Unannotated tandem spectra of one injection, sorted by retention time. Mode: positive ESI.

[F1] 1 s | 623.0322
393.9655 17
413.9714 11
415.9668 11
455.9824 16
475.9891 16
477.9856 32
540.0042 81
541.0043 9
558.0156 25
623.0320 100

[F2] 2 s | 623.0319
393.9625 20
413.9698 11
415.9674 13
455.9838 16
475.9892 17
477.9853 34
540.0043 88
541.0058 10
558.0164 26
623.0312 100

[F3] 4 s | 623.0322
393.9656 20
413.9709 11
415.9663 12
455.9821 16
475.9880 20
477.9853 37
540.0042 79
541.0087 11
558.0141 28
623.0317 100

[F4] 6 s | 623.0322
331.9431 9
393.9652 18
413.9716 13
415.9660 13
455.9823 19
475.9908 22
477.9849 37
540.0043 89
558.0149 30
623.0314 100

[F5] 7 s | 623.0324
393.9631 17
413.9722 10
415.9671 12
455.9825 12
475.9906 14
477.9844 31
540.0038 74
541.0067 9
558.0148 25
623.0319 100

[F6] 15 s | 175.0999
70.0360 100
71.0381 6
98.0350 3
112.0646 5
116.0459 12
130.0757 18
148.9377 4
156.9523 4
158.0704 6
175.0983 6

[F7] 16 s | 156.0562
81.0175 17
82.0243 28
83.0332 62
86.9658 3
93.0185 44
94.0218 5
95.0360 8
110.0464 100
111.0310 7
111.0521 9

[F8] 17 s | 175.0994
70.0361 100
71.0394 7
72.0515 8
86.0333 4
98.0333 5
114.0307 17
116.0454 10
130.0748 14
158.0717 4
175.0995 4

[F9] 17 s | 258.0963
86.0693 26
98.9583 11
104.0817 67
124.0157 18
124.9764 100
130.0271 4
166.0427 13
184.0549 59
185.0584 3
258.0967 9

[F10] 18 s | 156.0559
81.0164 13
82.0245 29
83.0329 48
93.0184 46
94.0213 5
95.0337 7
110.0465 100
111.0496 9
136.0368 6
154.0500 6

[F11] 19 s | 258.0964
86.0695 30
98.9585 14
104.0818 69
105.0857 4
124.0160 14
124.9766 100
166.0426 14
184.0552 56
258.0962 7

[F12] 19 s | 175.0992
70.0356 100
72.0517 21
96.0178 10
114.0305 53
116.0456 9
128.0530 8
129.0436 8
130.0744 23
158.0721 8
175.0987 9

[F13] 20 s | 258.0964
84.0166 12
84.0530 9
86.0692 35
98.9576 15
104.0819 67
124.0161 29
124.9765 100
130.0276 13
166.0419 17
184.0546 51

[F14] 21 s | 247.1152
72.0514 39
84.0168 67
84.0535 14
86.0692 63
95.9816 13
102.0292 13
113.0100 100
116.0463 38
130.0267 52
148.0382 30

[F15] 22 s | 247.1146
70.0360 8
72.0521 15
84.0167 39
84.0541 7
86.0693 100
102.0297 7
113.0098 66
116.0465 22
130.0266 9
183.0932 19

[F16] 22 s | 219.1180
70.0357 18
72.0511 15
74.0316 38
84.0166 18
84.0530 9
86.0696 100
116.0467 35
128.0806 7
132.0225 7
172.0772 11

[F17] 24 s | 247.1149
72.0520 28
84.0171 56
86.0693 100
102.0285 13
113.0089 18
116.0468 14
118.0624 15
138.0701 9
144.0806 9
183.0941 49

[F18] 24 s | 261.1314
84.0172 18
84.0538 22
86.0693 100
87.0723 7
102.0301 14
130.0267 34
132.0795 20
147.0533 6
148.0396 21
200.1113 11

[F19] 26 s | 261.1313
84.0174 30
84.0530 19
85.0014 11
86.0693 100
102.0298 12
130.0273 37
132.0779 11
144.0808 28
148.0384 27
200.1114 14

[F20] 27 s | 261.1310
84.0173 44
84.0530 45
85.0008 39
86.0694 100
102.0306 17
130.0271 43
131.0330 11
144.0805 91
148.0392 22
200.1112 25

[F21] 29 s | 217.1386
70.0359 12
71.0380 3
72.0522 100
73.0550 6
116.0462 32

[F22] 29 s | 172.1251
84.0534 21
98.0338 23
127.0631 100
128.0669 6
155.0976 65
156.1019 7

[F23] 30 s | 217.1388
70.0362 11
72.0519 100
73.0559 4
116.0458 26
118.0612 3

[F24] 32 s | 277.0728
84.0172 100
84.9839 20
86.9625 6
102.0115 16
102.0287 5
130.0270 30
130.9934 71
142.0110 4
148.0214 22
168.0289 18

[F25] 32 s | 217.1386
60.0166 4
70.0354 17
72.0518 100
73.0541 4
84.0543 6
86.0696 44
116.0470 48
118.0640 6
132.0794 8
168.9853 4

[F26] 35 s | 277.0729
84.0171 100
84.9831 22
86.9630 8
102.0119 22
130.0268 23
130.9936 62
142.0101 6
148.0212 23
168.0286 26
171.0552 5

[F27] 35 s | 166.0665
77.0108 6
79.0250 5
91.0278 9
93.0437 7
95.0231 8
103.0290 85
104.0320 4
105.0207 9
120.0572 100
121.0605 12

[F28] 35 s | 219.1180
60.0143 5
72.0521 7
79.0257 4
86.0693 100
103.0273 5
120.0581 4
124.0505 5
132.0798 25
154.9146 5
173.1087 21

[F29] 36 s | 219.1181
60.0167 8
69.0407 6
86.0695 100
95.0220 6
97.9974 10
128.0860 7
132.0204 8
132.0802 43
142.0668 7
173.1093 15

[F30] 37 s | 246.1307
86.0699 18
87.0285 9
97.9981 16
109.9987 55
113.0825 48
124.0178 11
141.0803 100
166.0661 50
187.0907 10
212.0761 10

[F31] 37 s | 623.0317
393.9634 14
413.9685 10
415.9665 9
455.9836 15
475.9899 16
477.9860 31
540.0040 76
541.0064 9
558.0136 24
623.0311 100

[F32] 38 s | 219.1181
60.0159 7
86.0696 100
87.0750 5
103.0275 12
120.0556 18
128.0828 4
132.0790 24
158.0410 6
173.1086 13
174.9941 4

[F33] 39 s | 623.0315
393.9614 12
413.9687 10
415.9668 10
455.9840 13
475.9896 15
477.9852 26
540.0035 75
541.0048 8
558.0159 24
623.0312 100

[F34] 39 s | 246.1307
86.0697 19
97.9967 15
109.9995 54
113.0832 47
116.0459 9
124.0159 20
141.0808 100
155.0977 11
166.0669 41
212.0743 16

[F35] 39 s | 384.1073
136.0399 15
162.0571 21
188.0388 13
192.0345 12
206.0502 11
234.0470 17
252.0589 100
253.0612 9
254.0626 3

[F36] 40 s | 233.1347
74.0316 100
85.0021 30
86.0692 47
87.0717 7
120.0556 24
132.0792 34
142.1025 8
143.0983 6
169.1154 8
187.1247 14

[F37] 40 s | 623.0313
393.9639 17
413.9706 11
415.9673 10
455.9820 14
475.9882 15
477.9846 28
540.0042 77
541.0059 8
558.0150 24
623.0309 100

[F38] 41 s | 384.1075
136.0399 14
162.0576 23
188.0392 15
192.0340 16
206.0507 12
234.0463 15
252.0585 100
253.0610 6
384.1059 4

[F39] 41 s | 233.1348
74.0312 100
84.0160 6
84.0530 9
85.0016 22
86.0687 62
120.0571 15
132.0780 33
142.1009 18
169.1132 13
187.1261 8

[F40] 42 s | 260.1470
83.0334 18
84.0172 100
86.0694 61
102.0301 13
129.0423 10
132.0794 30
196.1271 8
197.1104 40
242.1349 15
243.1211 6

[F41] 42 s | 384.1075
136.0396 13
148.0414 3
162.0574 23
188.0387 14
192.0338 11
206.0497 12
234.0472 14
252.0588 100
253.0618 10
384.1064 3

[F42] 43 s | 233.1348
74.0317 100
84.0544 8
85.0011 74
86.0057 9
86.0697 59
120.0563 10
132.0795 25
142.1003 7
169.1136 7
187.1272 20

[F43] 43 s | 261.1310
84.0171 100
85.0203 7
86.0694 72
87.0736 6
102.0293 31
129.0426 7
132.0794 70
133.0824 6
141.0438 6
197.1107 38

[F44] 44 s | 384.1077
136.0398 14
162.0574 22
163.0603 3
188.0392 16
192.0334 15
206.0506 11
234.0476 19
252.0592 100
253.0618 11

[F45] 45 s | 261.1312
84.0170 100
86.0693 50
102.0294 17
132.0789 46
133.0836 3
141.0433 4
144.0435 3
197.1110 31
243.1206 3

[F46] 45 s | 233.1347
69.0413 10
74.0316 26
85.0015 74
86.0693 100
132.0783 17
142.1007 7
144.0802 16
145.0891 6
156.0788 6
173.0614 9

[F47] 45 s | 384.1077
136.0401 14
148.0403 3
162.0571 23
188.0381 16
192.0331 13
206.0508 12
234.0455 14
252.0589 100
253.0611 10
384.1130 4

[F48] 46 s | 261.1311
84.0173 100
85.0003 4
85.0193 5
86.0696 50
87.0714 7
102.0297 25
132.0801 36
141.0428 6
197.1108 27
243.1195 4

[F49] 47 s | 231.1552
69.0394 5
70.0361 6
74.0321 5
85.0008 39
86.0690 100
87.0730 6
116.0471 10
144.0800 4
187.0682 3

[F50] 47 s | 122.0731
77.0102 49
78.0144 10
79.0263 52
80.0283 3
95.0223 22
103.0284 65
104.0332 9
105.0192 45
105.0446 100
106.0481 9

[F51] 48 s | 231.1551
69.0399 11
85.0020 19
86.0694 100
87.0732 6
116.0457 9

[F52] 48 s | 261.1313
84.0173 100
84.0545 5
86.0690 58
102.0291 35
129.0435 6
132.0791 43
148.9926 9
185.0017 5
185.0679 5
197.1109 38

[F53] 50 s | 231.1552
69.0415 16
70.0350 11
72.0514 4
85.0011 15
86.0693 100
87.0724 8
116.0465 21

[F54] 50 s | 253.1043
105.0450 25
106.0049 9
120.0572 100
131.0258 6
144.0553 5
163.0676 5
166.0644 18
207.0942 5
234.1454 5
236.1131 6

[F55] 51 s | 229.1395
69.0404 15
70.0364 60
86.0695 89
87.0732 6
103.0287 4
116.0464 100
117.0481 4
121.0051 7
131.9491 4
229.1382 5

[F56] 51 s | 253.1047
79.0255 4
103.0257 4
105.0449 23
106.0030 5
120.0573 100
121.0650 5
144.0593 7
149.0398 5
166.0665 17
236.1128 9

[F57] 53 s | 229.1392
69.0412 8
70.0365 67
72.0526 36
73.0555 4
84.0534 5
86.0694 74
93.0429 4
116.0463 100
117.0490 6
121.0009 4

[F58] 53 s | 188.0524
91.0273 12
115.0304 30
117.0356 12
118.0411 100
119.0425 8
142.0423 24
143.0513 71
144.0590 27
146.0383 30
170.0423 8

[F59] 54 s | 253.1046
103.0284 7
105.0446 100
106.0025 6
106.0489 13
120.0575 55
121.0623 5
134.0749 11
166.0654 11
218.0987 13
236.1129 51

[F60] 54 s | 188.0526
91.0275 22
115.0301 44
116.0366 9
117.0355 18
118.0412 100
142.0431 24
143.0510 63
144.0580 30
146.0383 30
170.0401 6

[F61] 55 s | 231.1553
70.0361 25
72.0522 47
86.0694 100
87.0725 6
110.0470 3
116.0471 41
117.0492 8
132.0792 9

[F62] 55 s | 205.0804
115.0301 16
118.0412 100
130.0426 16
132.0581 27
142.0433 21
143.0512 38
144.0589 36
146.0386 86
170.0406 17
188.0527 14

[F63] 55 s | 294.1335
83.0330 10
84.0170 40
120.0573 100
121.0604 7
129.0796 6
166.0654 33
167.0673 9
186.0724 8
231.0968 18
276.1224 24

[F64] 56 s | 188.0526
91.0278 20
115.0299 38
116.0372 8
117.0340 15
118.0412 100
142.0433 21
143.0508 67
144.0586 30
146.0389 23
170.0410 8

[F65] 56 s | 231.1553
70.0360 7
72.0517 22
84.0167 3
86.0695 100
87.0716 5
116.0460 32
118.0636 3

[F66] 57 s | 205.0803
115.0303 21
117.0347 14
118.0412 100
132.0582 27
142.0434 23
143.0511 40
144.0591 38
146.0384 98
170.0408 18
188.0526 14

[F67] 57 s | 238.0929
103.0296 7
105.0447 23
117.0327 10
119.0480 4
120.0573 20
130.0425 13
132.0581 100
133.0608 6
135.0591 4
192.0842 30

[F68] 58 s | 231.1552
70.0359 20
72.0522 24
84.0187 5
86.0691 100
87.0734 7
116.0469 47
117.0480 5
118.0614 5

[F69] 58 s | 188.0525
91.0284 13
115.0305 26
116.0349 8
117.0324 12
118.0410 100
142.0429 22
143.0507 61
144.0593 22
146.0395 30
170.0401 9

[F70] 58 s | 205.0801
115.0303 19
117.0333 13
118.0410 100
130.0420 19
132.0584 23
142.0431 25
143.0511 46
144.0590 46
146.0384 86
170.0400 20

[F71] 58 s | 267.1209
74.0319 11
103.0335 4
105.0452 4
120.0567 100
121.0600 11
136.0384 3
166.0660 25
167.0691 3

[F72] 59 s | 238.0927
103.0295 17
105.0452 31
117.0325 13
119.0504 6
120.0562 37
121.0599 7
130.0441 14
132.0578 100
133.0618 12
192.0837 35

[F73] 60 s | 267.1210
74.0303 8
120.0572 100
121.0599 13
122.0638 5
131.0255 4
149.0406 7
155.0149 6
158.0763 8
166.0685 17
176.0876 4

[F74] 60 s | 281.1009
88.0131 7
103.0287 10
120.0570 100
121.0630 8
131.0267 7
149.0398 7
166.0662 15
172.0569 10
175.0668 22
200.0529 21

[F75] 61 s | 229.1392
70.0357 41
86.0694 62
87.0705 4
116.0464 100

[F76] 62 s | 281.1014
91.0282 11
120.0573 100
121.0610 8
130.0427 15
166.0665 26
172.0576 6
175.0669 23
176.0726 6
182.0437 11
200.0532 12

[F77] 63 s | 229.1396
70.0359 33
86.0693 38
116.0466 100

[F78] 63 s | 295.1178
84.0170 19
102.0290 6
119.0118 3
120.0573 92
121.0593 5
136.0397 100
166.0662 36
186.0729 7
231.0964 8

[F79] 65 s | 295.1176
84.0173 28
102.0293 7
120.0571 100
121.0620 12
136.0395 65
149.0377 3
166.0665 39
167.0697 7
186.0726 6
231.0982 11

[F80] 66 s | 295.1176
84.0173 26
102.0303 6
105.0408 4
120.0571 100
121.0610 10
136.0400 26
149.0380 5
166.0672 45
186.0707 8
231.1008 13

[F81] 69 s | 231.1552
70.0364 18
72.0518 100
73.0474 4
86.0684 49
105.0441 5
116.0460 76
132.0782 12

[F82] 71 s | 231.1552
70.0366 9
72.0519 100
73.0563 4
86.0687 28
116.0457 13

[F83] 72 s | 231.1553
70.0360 6
72.0521 100
86.0691 22
116.0463 16
132.0795 7

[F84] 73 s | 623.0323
331.9430 9
393.9637 14
413.9699 10
415.9670 11
455.9824 14
475.9895 15
477.9861 27
540.0042 80
558.0157 25
623.0319 100

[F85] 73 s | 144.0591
90.0207 6
91.0279 26
115.0306 82
116.0349 20
117.0341 49
118.0366 11
127.0326 17
128.0267 10
142.0429 15
144.0593 100

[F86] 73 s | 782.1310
144.0594 100
145.0623 13
161.0875 19
622.0294 18
623.0257 3

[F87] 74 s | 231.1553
70.0339 4
72.0517 100
73.0543 6
86.0693 24
116.0466 17
132.0786 4

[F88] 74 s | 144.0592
91.0279 28
103.0276 5
115.0297 73
116.0361 17
117.0347 45
118.0403 5
127.0316 16
128.0275 11
142.0450 14
144.0585 100

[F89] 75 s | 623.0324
331.9465 9
393.9635 15
413.9722 10
415.9660 10
455.9822 15
475.9917 14
477.9859 28
540.0048 76
558.0145 21
623.0320 100

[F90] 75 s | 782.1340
144.0594 100
145.0623 13
161.0867 22
622.0274 20

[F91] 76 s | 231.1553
70.0358 5
72.0519 100
73.0555 6
86.0695 15
87.0736 4
113.0767 5
116.0465 20
132.0807 11

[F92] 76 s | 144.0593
89.0110 6
91.0276 25
115.0300 63
116.0342 16
117.0436 37
118.0434 7
127.0312 14
128.0269 9
142.0440 17
144.0589 100

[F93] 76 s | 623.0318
331.9431 9
393.9647 17
413.9705 11
455.9826 14
475.9888 17
477.9858 31
540.0045 77
541.0054 9
558.0150 29
623.0321 100

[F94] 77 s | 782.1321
144.0591 100
145.0627 11
161.0873 22
622.0284 16

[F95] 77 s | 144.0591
91.0277 24
115.0301 71
116.0349 20
117.0349 56
118.0403 8
127.0308 19
128.0296 8
129.0321 8
142.0423 15
144.0588 100

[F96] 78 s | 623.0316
393.9648 16
413.9699 9
415.9656 11
455.9809 15
475.9923 14
477.9824 30
540.0040 74
541.0054 9
558.0131 24
623.0322 100

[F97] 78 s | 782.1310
144.0589 100
145.0629 10
161.0872 17
622.0281 15

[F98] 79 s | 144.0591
91.0275 29
115.0300 85
116.0333 13
117.0386 36
118.0436 8
127.0312 15
128.0260 13
129.0333 6
142.0426 18
144.0583 100

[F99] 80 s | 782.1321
144.0591 100
145.0623 18
161.0877 22
622.0289 20
623.0354 4

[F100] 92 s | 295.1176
84.0163 21
103.0291 8
110.0468 6
120.0571 100
130.0289 9
146.0402 7
166.0663 13
186.0732 15
189.0548 15
232.0804 10

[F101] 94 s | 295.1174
84.0172 20
120.0563 100
136.0534 9
144.0588 11
146.0369 7
147.0434 8
166.0653 10
186.0722 11
189.0560 13
232.0839 6

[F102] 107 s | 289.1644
84.0534 31
138.9862 5
144.0798 100
145.0852 14
159.0584 5

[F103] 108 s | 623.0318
331.9452 10
393.9621 17
415.9660 11
455.9823 16
475.9886 18
477.9865 33
540.0040 79
541.0058 10
558.0150 27
623.0316 100

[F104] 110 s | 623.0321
393.9631 19
413.9728 10
415.9673 13
455.9826 17
475.9902 20
477.9851 35
540.0032 87
541.0054 10
558.0153 29
623.0316 100

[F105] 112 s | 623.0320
331.9447 10
393.9639 18
413.9718 10
415.9673 11
455.9818 17
475.9899 19
477.9860 34
540.0041 87
558.0151 24
623.0319 100

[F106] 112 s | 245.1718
69.0421 12
85.0003 23
86.0692 100
87.0727 8
123.0912 4
187.0782 5

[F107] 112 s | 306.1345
85.0374 6
113.0459 5
132.0592 5
144.0600 12
146.0394 31
159.0712 20
188.0527 100
189.0567 9
205.0789 10

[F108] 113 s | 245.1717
69.0407 19
84.0553 3
85.0011 25
86.0693 100
87.0735 10
132.0789 6

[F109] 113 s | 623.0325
393.9627 13
413.9718 10
415.9657 8
455.9830 15
475.9899 15
477.9861 31
540.0038 77
541.0039 9
558.0136 23
623.0316 100

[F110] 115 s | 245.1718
69.0401 11
84.0537 5
85.0012 26
86.0691 100
87.0725 4
132.0802 4
147.0956 3

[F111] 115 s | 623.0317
331.9451 10
393.9632 19
413.9701 9
415.9657 12
455.9829 18
475.9894 19
477.9850 31
540.0031 79
558.0142 29
623.0305 100

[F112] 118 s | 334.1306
84.0163 15
130.0422 20
144.0618 9
146.0378 26
159.0722 22
170.0409 19
188.0529 100
189.0581 17
205.0781 16
270.1107 11

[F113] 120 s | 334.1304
84.0175 8
130.0426 17
144.0574 6
146.0388 32
159.0712 9
170.0403 7
188.0527 100
189.0554 16
205.0799 7
270.1097 9

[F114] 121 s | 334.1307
130.0431 19
132.0590 27
144.0601 11
146.0387 26
159.0722 39
170.0422 13
188.0523 100
189.0559 12
205.0818 9
270.1123 24

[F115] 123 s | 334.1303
84.0162 11
102.0300 11
130.0412 27
132.0579 18
144.0595 13
146.0384 34
159.0716 20
170.0418 13
188.0533 100
270.1100 14

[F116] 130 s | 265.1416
72.0522 57
73.0567 4
103.0286 8
120.0568 100
121.0602 9
131.0268 3
166.0664 18
167.0702 3

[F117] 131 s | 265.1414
72.0519 55
73.0555 4
103.0287 6
116.0468 4
120.0569 100
121.0597 10
166.0664 24

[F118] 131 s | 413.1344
119.0070 4
120.0410 5
136.0398 100
137.0421 6
162.0208 73
163.0240 5
201.1049 4
213.1087 4
281.0863 36
282.0933 5

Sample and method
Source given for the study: Several mushrooms species
Instrument: impact HD
Run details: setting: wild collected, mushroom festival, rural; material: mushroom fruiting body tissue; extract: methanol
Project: Mount Pisgah Mushrooms 2019 Samples
